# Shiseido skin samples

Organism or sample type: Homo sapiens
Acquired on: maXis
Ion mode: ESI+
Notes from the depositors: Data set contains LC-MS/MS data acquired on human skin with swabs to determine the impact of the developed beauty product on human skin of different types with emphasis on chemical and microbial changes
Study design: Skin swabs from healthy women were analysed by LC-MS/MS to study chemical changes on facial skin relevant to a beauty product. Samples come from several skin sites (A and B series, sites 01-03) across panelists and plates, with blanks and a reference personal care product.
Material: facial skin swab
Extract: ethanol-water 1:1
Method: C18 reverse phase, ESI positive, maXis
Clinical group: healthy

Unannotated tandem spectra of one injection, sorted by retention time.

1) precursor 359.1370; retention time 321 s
Peak m/z,Abund
136.9209,211
154.9326,41
172.9424,100
190.9532,337
192.9490,38
208.9588,79
213.8894,33
217.8921,38
245.8606,35
305.1106,55
341.1295,999
342.1295,97
343.1252,62
359.1401,598

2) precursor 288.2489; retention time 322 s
Peak m/z,Abund
226.2145,999
240.2694,167
251.9207,198
259.1369,47
270.3130,30
278.0626,291
286.3137,162

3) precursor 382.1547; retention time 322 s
Peak m/z,Abund
154.9356,177
205.0760,317
230.9025,159
305.1150,166
323.1175,201
327.1151,173
336.2418,153
341.1277,881
359.1361,999
360.1480,269
364.1432,636
377.1544,370
379.1574,205
382.1557,542

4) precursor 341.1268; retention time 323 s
Peak m/z,Abund
136.9233,136
138.9162,44
154.9337,41
172.9439,55
189.1283,57
190.9539,275
208.9586,71
240.2305,53
305.1109,176
308.2914,90
323.1204,74
332.1720,65
339.2122,43
341.1313,999

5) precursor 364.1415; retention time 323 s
Peak m/z,Abund
136.9168,564
138.9204,321
172.9408,410
177.1642,328
192.8777,567
208.9707,421
334.1444,325
341.1279,532
344.1400,332
344.8743,435
345.1197,407
359.1431,999
360.1338,335
364.1451,735

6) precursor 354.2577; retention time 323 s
Peak m/z,Abund
85.1016,371
104.0773,167
107.0894,118
192.8727,178
193.8847,106
210.8890,248
254.0777,169
256.8539,114
272.8325,387
312.8489,144
327.0150,140
344.8724,546
348.8702,188
354.2562,999

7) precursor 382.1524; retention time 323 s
Peak m/z,Abund
85.0955,125
190.9539,367
208.9645,261
305.1049,92
341.1315,999
342.1287,188
343.1331,119
359.1408,485
359.3486,95
361.1387,99
375.1122,119
377.1651,200
379.1616,128
382.1506,148

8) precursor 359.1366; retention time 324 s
Peak m/z,Abund
136.9246,70
172.9402,175
190.9532,230
203.9105,39
279.1840,38
305.1056,65
323.1259,146
324.1202,105
341.0950,42
341.1299,865
342.1459,68
343.1310,102
343.1622,55
359.1395,999

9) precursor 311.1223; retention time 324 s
Peak m/z,Abund
85.0998,48
142.9369,184
144.9354,41
220.9566,43
230.0847,10
291.1941,35
295.2023,43
297.0302,29
307.0450,21
311.1245,999

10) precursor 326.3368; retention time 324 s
Peak m/z,Abund
193.0539,11
213.1795,15
230.1326,11
245.2651,15
282.8986,8
286.2990,15
291.2448,12
305.1104,13
308.2950,14
309.2359,19
309.3002,7
311.1201,31
324.3383,7
326.3403,999

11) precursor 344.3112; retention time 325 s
Peak m/z,Abund
133.0884,368
158.0536,546
163.0712,373
184.1386,508
190.9537,440
202.1112,423
208.9632,423
228.9019,423
289.1345,991
308.2999,889
308.8528,626
325.1775,436
326.3072,999
327.2072,932

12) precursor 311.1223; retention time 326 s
Peak m/z,Abund
99.0774,82
102.0869,17
142.9364,104
199.0764,70
236.8645,60
311.1239,999

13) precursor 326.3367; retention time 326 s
Peak m/z,Abund
95.0902,40
113.0942,29
203.0237,12
207.1566,22
217.2336,45
307.0012,56
324.2598,19
326.3405,999

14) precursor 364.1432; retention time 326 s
Peak m/z,Abund
86.1079,308
99.0048,408
178.9657,288
190.9526,364
192.8737,341
210.9547,247
214.9483,349
251.0759,250
326.8654,456
341.1319,999
342.1338,262
359.1388,737
362.3336,285
364.1404,433

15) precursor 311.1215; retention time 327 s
Peak m/z,Abund
112.0728,69
142.9388,163
175.1541,73
189.1571,71
259.8955,82
264.9112,72
268.2570,41
287.0690,67
294.2455,113
309.1768,58
311.1257,999

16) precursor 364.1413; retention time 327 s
Peak m/z,Abund
85.1021,185
136.9212,240
201.0317,210
208.9570,308
228.9111,207
246.9123,140
300.2763,137
305.1095,233
322.0158,168
325.2403,175
341.1275,999
342.0223,266
347.9011,159
359.1393,571

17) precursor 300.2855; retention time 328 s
Peak m/z,Abund
95.0846,73
97.1026,46
107.0843,49
109.1039,46
165.1604,61
252.2641,54
253.2696,86
259.1391,57
263.8917,49
264.2580,70
282.2793,999
282.3443,47
283.2767,183
300.2826,198

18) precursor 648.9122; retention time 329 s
Peak m/z,Abund
101.0625,243
103.0730,999
117.0890,804
161.1174,526
173.1123,283
175.1313,317
177.1145,239
261.1719,193
263.1837,214
415.7587,187
525.8964,200
603.3599,187
615.3782,302
646.8761,357

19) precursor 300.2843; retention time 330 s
Peak m/z,Abund
97.0996,45
133.0610,42
148.0844,53
226.0424,61
232.0394,77
244.0491,59
252.2624,31
253.2707,47
263.9046,30
269.9943,41
282.2792,999
283.2808,204
284.2852,34
289.0635,50

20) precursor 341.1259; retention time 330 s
Peak m/z,Abund
157.0848,182
190.9536,417
243.1504,198
261.1822,264
270.8686,195
280.1834,224
293.8890,174
299.8943,272
310.8940,256
312.8985,270
323.2446,227
339.2486,216
339.2887,206
341.1307,999

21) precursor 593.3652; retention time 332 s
Peak m/z,Abund
103.0740,208
117.0912,200
133.0851,124
147.1003,128
161.1179,95
177.1090,113
216.1354,71
221.1379,69
505.2931,87
590.3602,173
590.8834,311
591.3925,154
591.8591,75
593.3661,999

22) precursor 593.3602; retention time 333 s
Peak m/z,Abund
103.0751,720
117.0914,999
133.0865,707
177.1093,778
183.0955,485
209.1358,514
235.1497,440
433.2482,434
526.3113,379
562.7649,376
569.6618,373
581.3456,553
591.0927,373
591.3882,643

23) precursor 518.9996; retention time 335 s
Peak m/z,Abund
103.0765,831
117.0914,979
118.1002,279
133.0869,504
147.0963,378
177.1105,543
181.0825,242
184.0710,460
498.4920,376
507.4976,999
508.0086,401
516.5400,262
517.2880,237
517.3082,239

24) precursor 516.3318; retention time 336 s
Peak m/z,Abund
117.0910,999
131.1116,315
133.0847,465
147.0986,512
161.1160,365
177.1150,384
244.8787,368
256.8813,459
337.2223,403
442.4931,340
496.3124,328
500.3063,343
507.5272,743
513.3511,353

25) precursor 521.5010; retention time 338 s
Peak m/z,Abund
103.0775,432
131.0698,231
150.0930,275
184.0655,349
285.1981,236
327.8801,247
364.8665,222
397.8907,229
408.8307,347
484.8123,252
498.4961,999
498.9825,222
507.4860,298
516.5087,252

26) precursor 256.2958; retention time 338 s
Peak m/z,Abund
120.9882,8
236.9498,12
237.0744,10
240.2646,6
256.2990,999

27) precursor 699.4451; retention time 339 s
Peak m/z,Abund
103.0716,999
118.0939,430
132.1098,417
161.1166,591
287.1738,435
317.1635,461
378.2211,461
389.8571,542
397.2368,439
432.3218,421
440.8380,430
492.7520,475
666.4065,690
697.3871,412

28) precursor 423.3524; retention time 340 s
Peak m/z,Abund
181.1556,67
191.1322,84
255.8876,99
300.9071,84
311.1649,63
312.8492,63
320.2911,999
321.3064,182
329.8828,86
371.1568,94
387.1568,123
403.2100,64
405.1604,129
423.3562,274

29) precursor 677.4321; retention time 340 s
Peak m/z,Abund
103.0749,333
117.0909,999
133.0851,378
147.1009,593
175.0351,291
175.1278,336
177.1132,299
265.2131,299
493.2463,358
516.9371,296
551.3369,344
622.2460,308
674.8941,330
675.4061,604

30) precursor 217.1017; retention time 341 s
Peak m/z,Abund
149.0207,174
150.9180,27
174.9669,91
192.9668,102
193.9821,87
197.0219,69
199.0624,88
217.1025,999

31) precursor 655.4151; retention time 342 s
Peak m/z,Abund
103.0733,762
117.0887,999
118.0944,327
147.0982,442
177.1222,397
221.1354,380
235.1540,407
263.1890,334
313.1845,345
343.2128,355
396.8522,512
496.3202,338
516.9486,348
652.4047,372

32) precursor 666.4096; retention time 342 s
Peak m/z,Abund
131.1051,99
177.1089,124
189.1487,91
265.0984,77
353.2641,91
363.3282,95
378.2158,87
401.9349,116
428.8649,85
494.2246,107
585.5331,108
663.3980,90
664.4495,269
666.4124,999

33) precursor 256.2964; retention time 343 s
Peak m/z,Abund
81.0976,84
83.9131,20
112.1197,72
133.0618,79
194.9099,69
201.1781,80
217.0689,106
219.2033,54
238.1425,19
239.2189,91
252.9573,83
256.2973,999

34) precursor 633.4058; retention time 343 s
Peak m/z,Abund
88.0468,241
103.0737,246
105.1267,246
117.0896,631
133.0849,999
161.1145,238
205.1505,289
294.9774,243
418.8799,254
454.9544,266
505.0966,271
545.9488,269
631.3878,393
633.4078,294

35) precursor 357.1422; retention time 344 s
Peak m/z,Abund
136.0060,314
152.0445,454
282.2308,323
288.9200,243
290.8976,219
311.9115,354
319.0247,311
321.0109,271
323.1947,335
333.1347,219
355.0403,239
355.1595,999
355.2110,199
355.2883,199

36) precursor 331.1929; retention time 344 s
Peak m/z,Abund
105.0689,165
125.0818,132
227.0309,141
233.8982,134
253.2104,999
259.2696,109
260.0867,102
282.0284,111
295.1664,103
313.1878,638
314.1878,235
314.2368,114
315.1895,132
328.0420,132

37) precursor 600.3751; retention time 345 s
Peak m/z,Abund
87.0774,74
89.0613,80
117.0894,191
205.1485,109
249.1620,84
273.1743,75
343.2673,82
418.2464,73
547.3434,114
584.6806,74
597.3707,71
597.8769,92
598.3975,135
600.3762,999

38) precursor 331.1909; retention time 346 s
Peak m/z,Abund
91.0620,75
109.1008,67
185.0255,52
249.1562,46
253.2131,691
276.9076,102
291.8983,60
292.9032,77
302.2568,60
313.1762,390
314.1836,158
315.1058,22
328.9386,74
331.1935,999

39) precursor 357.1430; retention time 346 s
Peak m/z,Abund
142.9394,331
276.1930,71
277.0049,77
331.1953,126
341.2611,102
354.8827,36
355.0301,47
355.1521,999
355.2290,26
355.3824,56
357.1462,929

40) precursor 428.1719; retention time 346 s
Peak m/z,Abund
253.0333,223
277.0067,225
280.0051,225
358.1435,486
368.1727,213
369.1421,309
385.1475,352
387.1488,468
388.1541,207
405.1647,999
410.1747,495
423.1680,949
424.1775,200
428.1739,892

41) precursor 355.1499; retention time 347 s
Peak m/z,Abund
86.0990,28
142.9407,110
158.1335,27
263.2408,37
271.1398,20
297.2078,39
335.1584,38
335.2006,15
353.1826,53
353.2188,32
355.1497,999

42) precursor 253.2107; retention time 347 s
Peak m/z,Abund
125.1281,203
133.1004,210
189.7760,43
209.0378,234
217.1988,166
220.1093,205
226.2100,121
234.9497,478
235.2059,236
236.1862,174
253.2127,999

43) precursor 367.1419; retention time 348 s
Peak m/z,Abund
187.1420,168
223.1349,227
241.1476,199
243.1682,657
259.1589,414
261.1730,474
269.1804,265
279.1879,337
280.2622,193
285.1769,183
287.1901,999
305.2001,577
306.2029,256
349.1359,510

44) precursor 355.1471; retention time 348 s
Peak m/z,Abund
142.9343,41
167.0205,40
245.2252,29
311.1242,24
328.9186,25
331.1959,30
332.2045,34
336.1369,22
338.3740,33
353.1964,35
353.2309,29
353.3149,28
355.1505,999

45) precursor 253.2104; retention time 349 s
Peak m/z,Abund
109.1003,697
125.1301,640
135.1160,999
161.1317,690
170.1212,273
180.9146,640
191.1640,474
193.0475,597
216.9399,367
226.1047,640

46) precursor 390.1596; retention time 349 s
Peak m/z,Abund
107.0082,180
123.1123,143
173.1062,142
243.1594,173
247.0840,155
273.1644,177
305.2026,187
355.1367,147
358.8882,257
367.1480,379
368.1560,249
374.3023,157
385.1557,999
386.1493,230

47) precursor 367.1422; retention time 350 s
Peak m/z,Abund
225.1567,122
241.1454,165
243.1593,328
259.1567,205
261.1745,170
269.1815,118
279.1794,131
287.1871,612
305.1983,522
306.2041,113
349.1363,111
349.1709,105
350.1416,105
367.1431,999

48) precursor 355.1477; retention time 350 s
Peak m/z,Abund
221.0236,66
247.2261,48
263.2371,39
267.1888,60
272.9341,41
275.1915,66
277.1769,40
281.2488,43
288.9156,65
335.1698,54
337.2699,55
337.8744,62
349.2178,55
355.1481,999

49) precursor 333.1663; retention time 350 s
Peak m/z,Abund
99.0408,53
197.0453,86
203.0475,40
239.2283,40
247.8666,73
250.8723,50
253.2130,999
254.2163,201
263.1597,21
281.0028,59
297.1766,59
331.2058,168
331.2388,80
331.3316,32

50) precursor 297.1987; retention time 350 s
Peak m/z,Abund
210.8878,673
252.9085,999
254.0988,755
263.0783,836
263.2340,883
278.0061,941
282.2712,743
295.1840,813

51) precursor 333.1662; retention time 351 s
Peak m/z,Abund
172.0162,97
185.0289,122
231.2300,40
253.2147,999
254.2047,94
255.8484,36
313.3124,91
328.0505,100
331.2064,183
331.3388,398

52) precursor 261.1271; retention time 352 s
Peak m/z,Abund
95.1072,780
161.1329,846
166.9240,999
191.0670,400
199.0292,200
226.9333,914
237.1640,875
240.0115,638

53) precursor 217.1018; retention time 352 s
Peak m/z,Abund
175.1018,130
199.9881,91
217.1030,999

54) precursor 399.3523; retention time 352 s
Peak m/z,Abund
283.0855,25
296.2939,999
297.3000,137
298.3094,23
340.8486,23
358.8811,21

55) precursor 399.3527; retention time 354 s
Peak m/z,Abund
157.0861,68
177.1653,68
196.9065,73
207.1339,70
251.1245,60
256.9485,76
296.2935,999
297.2966,347
298.3004,58
339.3880,79
361.8646,63
373.1176,69
373.2194,63
399.3522,181

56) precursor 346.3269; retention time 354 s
Peak m/z,Abund
88.0749,346
91.0540,536
145.0710,385
191.1032,224
213.0211,195
245.2203,185
285.0540,365
298.1851,356
298.3180,999
326.0249,312
327.1483,73
330.8152,317
336.2157,424

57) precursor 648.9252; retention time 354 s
Peak m/z,Abund
99.0806,713
117.0941,836
125.0977,727
131.1046,992
151.0956,781
227.1907,775
307.1445,808
352.1302,883
428.8414,815
447.2666,999
564.9039,754
581.2950,734
646.1880,836
647.3700,700

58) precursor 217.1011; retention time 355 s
Peak m/z,Abund
121.0985,108
127.0495,116
179.0376,118
193.0050,58
209.9530,77
217.1038,999

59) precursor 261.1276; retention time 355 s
Peak m/z,Abund
184.0984,102
219.0858,38
261.1287,999

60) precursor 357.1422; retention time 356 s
Peak m/z,Abund
232.9677,25
249.0025,71
249.1882,44
272.8853,53
296.2932,208
297.2920,62
306.9042,143
340.8743,63
355.3677,46
357.1432,999

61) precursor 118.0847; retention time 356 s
Peak m/z,Abund
118.0852,999
118.1474,164
118.3193,45

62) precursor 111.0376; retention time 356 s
Peak m/z,Abund
77.9993,373
87.0042,868
88.0240,999
91.0284,391
92.9398,292
96.0116,513
97.0269,477
99.0151,544
100.0378,576
101.0064,585
102.0335,481
109.0373,648

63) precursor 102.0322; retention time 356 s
Peak m/z,Abund
88.0221,999
89.0208,257
97.0308,361
100.0290,253

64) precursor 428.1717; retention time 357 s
Peak m/z,Abund
226.1429,254
243.0859,266
255.9669,222
287.1859,217
308.2971,268
362.1986,282
387.1552,402
387.1951,261
391.3462,234
405.1561,208
411.1635,752
412.1774,372
423.1811,368
428.1771,999

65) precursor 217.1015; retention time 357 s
Peak m/z,Abund
136.0614,36
177.0835,103
188.9717,78
201.0110,71
217.1032,999

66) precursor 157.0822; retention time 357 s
Peak m/z,Abund
106.9623,134
157.0824,999

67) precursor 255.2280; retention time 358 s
Peak m/z,Abund
111.0836,141
121.0993,230
125.0930,213
135.1157,196
139.1099,332
149.1326,195
177.1634,201
196.1736,141
203.9137,165
219.2105,525
220.2232,153
235.7567,165
237.2216,999
255.2311,428

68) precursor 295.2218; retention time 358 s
Peak m/z,Abund
177.1644,129
185.1517,65
209.1591,71
217.0710,66
234.7327,42
237.2163,44
255.2288,74
259.2018,48
260.1603,91
264.9154,64
273.1360,106
277.2142,107
278.2236,48
295.2219,999

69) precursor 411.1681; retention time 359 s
Peak m/z,Abund
225.1531,168
241.1489,66
243.1615,84
259.1559,158
261.1707,66
279.1860,75
287.1874,179
313.2042,160
331.2156,374
332.2169,121
349.2273,161
393.1625,383
394.1632,60
411.1709,999

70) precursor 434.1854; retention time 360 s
Peak m/z,Abund
204.0403,150
244.1337,127
287.1846,503
331.2089,261
393.1669,326
394.1817,190
402.6651,126
411.1720,999
412.1810,168
414.1754,222
419.1704,184
429.1903,185
430.1804,127
431.1724,129

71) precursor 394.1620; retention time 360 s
Peak m/z,Abund
225.1505,253
241.2073,170
242.1460,172
243.1596,218
261.1740,316
269.1738,169
279.1794,292
297.2354,999
298.2383,430
313.1989,203
317.8667,198
331.2148,918
332.2137,213
377.1971,232

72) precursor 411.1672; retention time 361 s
Peak m/z,Abund
241.1458,63
243.1654,56
259.1577,62
261.1731,78
269.1737,67
287.1858,123
305.1985,70
313.2041,92
331.2149,305
332.2123,87
349.2250,85
393.1611,221
394.1626,67
411.1718,999

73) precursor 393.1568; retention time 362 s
Peak m/z,Abund
149.0220,201
163.0464,191
243.1631,221
287.1920,536
287.2630,218
293.1487,243
297.2400,898
329.1976,285
331.2126,999
354.2617,226
357.0191,258
377.2057,298
380.1580,203
391.2401,238

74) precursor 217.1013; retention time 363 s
Peak m/z,Abund
156.9606,93
157.0257,19
189.1179,123
215.0987,50
217.1042,999

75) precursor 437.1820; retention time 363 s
Peak m/z,Abund
243.1600,168
287.1918,101
331.2116,146
341.2669,265
357.2380,128
365.1395,57
375.2390,167
376.2379,51
383.1571,108
402.1661,76
419.1769,615
420.1762,78
421.2275,71
437.1877,999

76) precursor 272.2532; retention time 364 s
Peak m/z,Abund
107.0841,178
110.1044,68
111.1223,94
121.1006,79
143.1030,67
211.2061,69
227.9694,94
236.2046,89
237.2233,332
251.9917,96
255.2296,465
256.2346,130
270.3167,126
272.2569,999

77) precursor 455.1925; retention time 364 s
Peak m/z,Abund
225.1558,72
243.1645,132
287.1967,74
313.2028,119
331.2203,147
357.2212,82
373.1995,149
375.2409,448
376.2482,145
437.1885,999
438.1956,332
439.1840,121
452.8081,72
455.1970,972

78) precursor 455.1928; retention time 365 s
Peak m/z,Abund
153.0706,86
243.1621,188
261.1738,174
287.1812,100
305.1925,92
331.2127,134
355.2121,80
357.2315,190
373.2036,95
375.2393,489
376.2375,99
437.1869,999
438.1910,242
455.1961,729

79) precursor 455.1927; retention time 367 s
Peak m/z,Abund
244.1609,148
259.1565,66
261.1771,127
287.1877,147
305.2024,138
321.1841,73
331.2152,86
338.0379,73
369.1605,82
373.2088,161
375.2442,368
437.1866,999
438.1921,205
455.1936,716

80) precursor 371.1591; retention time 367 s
Peak m/z,Abund
101.0700,93
142.9348,119
182.1606,97
190.9538,204
212.9561,93
215.1785,119
234.1018,149
253.2051,125
345.2101,118
346.2193,95
347.1998,184
369.1627,282
369.2994,163
371.1612,999

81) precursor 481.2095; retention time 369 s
Peak m/z,Abund
226.1537,35
243.1626,115
259.1560,43
279.1781,39
287.1958,48
305.2046,38
331.2169,33
349.2205,30
375.2392,68
401.2577,149
402.2496,35
419.2638,129
420.2761,52
481.2151,999

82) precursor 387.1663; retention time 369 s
Peak m/z,Abund
136.9223,119
190.9531,309
192.8762,78
208.9691,133
307.2827,78
333.1406,78
351.1519,79
358.8834,91
369.1633,999
370.1560,209
370.8643,85
371.1599,150
385.2953,95
387.1700,958

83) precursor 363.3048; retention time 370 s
Peak m/z,Abund
85.1010,171
89.0581,380
100.1172,274
123.1175,264
133.0832,161
195.1171,179
213.2239,137
233.1936,206
249.1406,261
257.2397,221
315.2123,203
330.2758,111
361.3675,137
363.3049,999

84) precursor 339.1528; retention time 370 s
Peak m/z,Abund
117.0557,44
142.9365,165
160.9538,50
235.0448,37
250.1891,47
274.1751,41
293.1308,55
337.1099,31
337.2327,79
339.1575,999

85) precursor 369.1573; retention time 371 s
Peak m/z,Abund
99.1366,230
172.9408,545
190.9520,999
208.9212,238
208.9609,335
272.8305,206
296.2938,202
299.1156,185
307.2596,161
333.1395,391
351.1495,288
362.8833,200
367.1326,168
367.2959,318

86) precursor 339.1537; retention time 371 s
Peak m/z,Abund
237.1264,70
309.1024,27
321.2399,105
337.1222,105
337.2361,145
339.1553,999

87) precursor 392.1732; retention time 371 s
Peak m/z,Abund
125.0302,225
172.9413,245
190.9556,443
192.8749,193
208.9594,388
272.8269,198
334.1433,243
344.8778,388
369.1605,997
371.0980,213
371.1973,210
373.1565,268
387.1739,999
388.1869,230

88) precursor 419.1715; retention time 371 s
Peak m/z,Abund
113.1338,70
227.2000,75
258.9906,117
278.0143,74
337.2030,90
353.8280,70
365.1491,202
366.1445,66
368.9101,86
401.1660,220
402.1582,80
407.4569,107
412.8242,66
419.1734,999

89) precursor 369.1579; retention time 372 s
Peak m/z,Abund
136.9204,129
147.1189,52
154.9305,83
169.1507,53
190.9539,257
208.9625,55
258.1476,55
321.1179,95
325.2816,46
333.1379,71
340.9265,47
345.2139,77
351.1543,107
369.1608,999

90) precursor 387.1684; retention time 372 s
Peak m/z,Abund
172.9392,202
190.9516,112
261.0284,72
308.8628,53
324.3305,55
333.1363,159
351.1317,79
352.1588,55
367.9065,51
369.0940,50
369.1636,999
370.1634,126
371.1547,118
387.1705,621

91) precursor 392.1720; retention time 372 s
Peak m/z,Abund
136.9196,146
141.1626,216
145.0526,168
174.9370,155
262.1425,148
287.1860,163
317.1952,131
324.2211,168
344.2242,195
344.8849,274
351.1492,208
369.1641,999
387.1716,929
388.1807,212
